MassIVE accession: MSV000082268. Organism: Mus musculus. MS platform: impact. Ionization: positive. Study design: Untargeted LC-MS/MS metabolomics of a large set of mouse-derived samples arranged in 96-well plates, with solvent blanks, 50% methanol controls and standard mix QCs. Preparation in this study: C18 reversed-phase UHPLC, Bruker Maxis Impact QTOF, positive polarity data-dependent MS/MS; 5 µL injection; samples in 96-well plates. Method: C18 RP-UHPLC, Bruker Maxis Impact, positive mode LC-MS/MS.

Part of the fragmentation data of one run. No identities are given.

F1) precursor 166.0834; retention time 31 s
84.958 | 912; 91.052 | 483; 93.068 | 559; 103.052 | 6665; 104.056 | 562; 118.063 | 374;
120.078 | 10000; 121.082 | 1216

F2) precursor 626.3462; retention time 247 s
478.991 | 363; 540.006 | 420; 541.010 | 1163; 559.023 | 404; 622.023 | 481; 623.032 | 10000;
624.034 | 2546

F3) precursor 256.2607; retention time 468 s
69.068 | 389; 74.058 | 536; 88.073 | 550; 102.089 | 1154; 116.104 | 682; 256.261 | 10000

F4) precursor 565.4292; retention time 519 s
83.083 | 591; 85.099 | 964; 95.085 | 1306; 111.114 | 679; 123.115 | 1044; 146.969 | 920;
164.981 | 2087; 209.084 | 679; 221.007 | 1766; 239.021 | 737; 241.020 | 1357; 267.268 | 2335;
285.276 | 1029; 337.170 | 942; 339.198 | 4453; 341.304 | 8672; 342.307 | 1671; 355.206 | 803;
357.206 | 4985; 358.211 | 2029; 375.218 | 3914; 376.219 | 1453; 381.289 | 664; 413.235 | 1825;
415.245 | 978; 429.246 | 876; 430.248 | 1212; 431.244 | 10000; 432.250 | 2087; 433.246 | 2014;
434.246 | 1051; 486.272 | 642; 487.270 | 876; 489.275 | 1124; 505.280 | 1365; 507.286 | 606

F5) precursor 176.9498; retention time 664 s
57.935 | 839; 92.900 | 10000; 94.897 | 8394; 96.896 | 962; 110.910 | 2179; 112.907 | 1876;
114.906 | 1120; 116.970 | 1010; 120.907 | 1938; 122.904 | 1216; 124.897 | 626; 126.963 | 1038;
133.926 | 4351; 135.923 | 3547; 137.919 | 536; 148.911 | 934; 148.960 | 2096; 150.954 | 804;
151.937 | 1333; 153.936 | 866; 158.953 | 1196; 160.949 | 543

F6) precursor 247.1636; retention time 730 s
107.059 | 467; 113.961 | 445; 115.957 | 402; 124.084 | 10000; 125.087 | 691; 148.084 | 2656;
165.112 | 610; 179.875 | 581; 190.867 | 461; 193.855 | 539; 197.887 | 483; 203.850 | 629;
208.881 | 1353; 222.860 | 545; 227.867 | 392; 232.856 | 380
